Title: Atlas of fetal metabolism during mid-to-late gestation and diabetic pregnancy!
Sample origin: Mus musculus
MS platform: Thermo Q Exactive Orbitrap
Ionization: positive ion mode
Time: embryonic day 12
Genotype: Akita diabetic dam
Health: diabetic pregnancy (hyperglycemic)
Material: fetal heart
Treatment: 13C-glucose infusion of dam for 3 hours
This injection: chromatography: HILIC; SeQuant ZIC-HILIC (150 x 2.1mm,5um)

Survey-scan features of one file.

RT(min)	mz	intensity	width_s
13.95	347.877	7.2e3	17
13.95	328.833	6.6e3	24
13.95	118.120	6.2e3	45
13.95	110.060	6.2e3	243
13.95	514.856	6.0e3	14
13.95	181.122	5.9e3	178
13.95	382.886	5.6e3	17
13.95	325.883	5.5e3	17
13.95	519.812	5.0e3	14
13.95	216.195	4.7e3	58
13.95	161.092	4.3e3	52
14.01	212.013	4.5e4	31
14.01	344.928	8.1e3	28
14.01	316.927	5.8e3	17
14.01	259.936	5.8e3	21
14.01	284.294	4.6e3	86
14.07	212.071	1.6e4	38
14.07	94.065	4.7e3	69
14.07	187.944	4.6e3	45
14.07	246.242	4.3e3	24
14.18	213.131	5.3e3	103
14.18	222.112	5.3e3	90
14.18	316.161	5.2e3	21
14.18	314.178	5.1e3	103
14.18	241.085	4.3e3	17
14.18	104.074	3.8e3	42
14.24	286.200	4.5e3	21
14.30	416.871	9.0e3	21
14.30	548.985	7.6e3	21
14.30	468.857	6.9e3	24
14.30	118.091	5.2e3	93
14.35	337.898	1.9e5	24
14.35	354.924	1.3e5	24
14.35	359.880	5.6e4	24
14.35	342.853	5.3e4	24
14.35	364.835	4.8e4	24
14.35	386.817	1.9e4	24
14.35	212.074	1.7e4	34
14.35	400.894	1.5e4	24
14.35	201.972	1.0e4	290
14.35	405.849	9.8e3	21
14.35	462.853	7.4e3	17
14.35	553.940	6.4e3	17
14.35	396.893	6.1e3	17
14.35	123.117	5.2e3	281
14.35	137.081	4.8e3	66
14.53	212.062	6.4e4	24
14.53	103.087	5.2e3	45
14.53	298.273	4.3e3	90
14.53	306.180	4.3e3	28
14.53	121.973	3.6e3	34
14.59	223.954	1.3e4	301
14.59	171.173	4.8e3	38
14.64	227.200	4.1e3	21
14.64	116.107	4.0e3	52
14.70	254.063	3.7e3	21
14.81	212.129	7.1e4	90
14.81	434.891	3.4e4	24
14.81	217.949	1.8e4	294
14.81	444.801	6.8e3	21
14.81	118.052	4.9e3	35
14.81	226.904	4.7e3	24
14.81	142.938	4.6e3	80
14.81	251.054	4.6e3	24
14.81	129.066	4.1e3	27
14.87	212.054	1.8e4	27
14.87	417.864	1.4e4	21
14.87	439.846	1.2e4	24
14.87	497.886	1.0e4	24
14.87	496.837	6.2e3	14
14.87	104.043	4.2e3	52
14.87	244.033	4.1e3	45
14.93	212.126	6.4e4	31
14.93	212.135	2.1e4	41
14.93	81.017	4.9e3	62
14.93	240.998	4.0e3	21
14.99	124.041	8.1e3	203
14.99	155.070	4.7e3	93
14.99	276.053	4.5e3	27
15.05	212.062	6.6e4	24
15.05	342.169	4.5e3	76
15.10	380.020	5.4e3	99
15.10	135.080	5.2e3	69
15.10	136.946	4.6e3	34
15.10	187.132	4.6e3	188
15.10	376.016	4.4e3	76
15.16	209.069	1.4e4	267
15.16	239.932	1.1e4	304
15.16	202.068	1.0e4	287
15.16	230.174	4.9e3	55
15.16	244.902	4.5e3	41
15.22	122.096	4.2e3	45
15.22	316.283	4.0e3	31
15.22	94.065	3.8e3	24
15.27	212.060	7.2e4	69
15.27	232.190	4.6e3	41
15.27	252.048	4.5e3	82
15.27	234.037	3.9e3	31
15.33	212.177	4.3e4	20
15.33	197.008	1.2e4	287
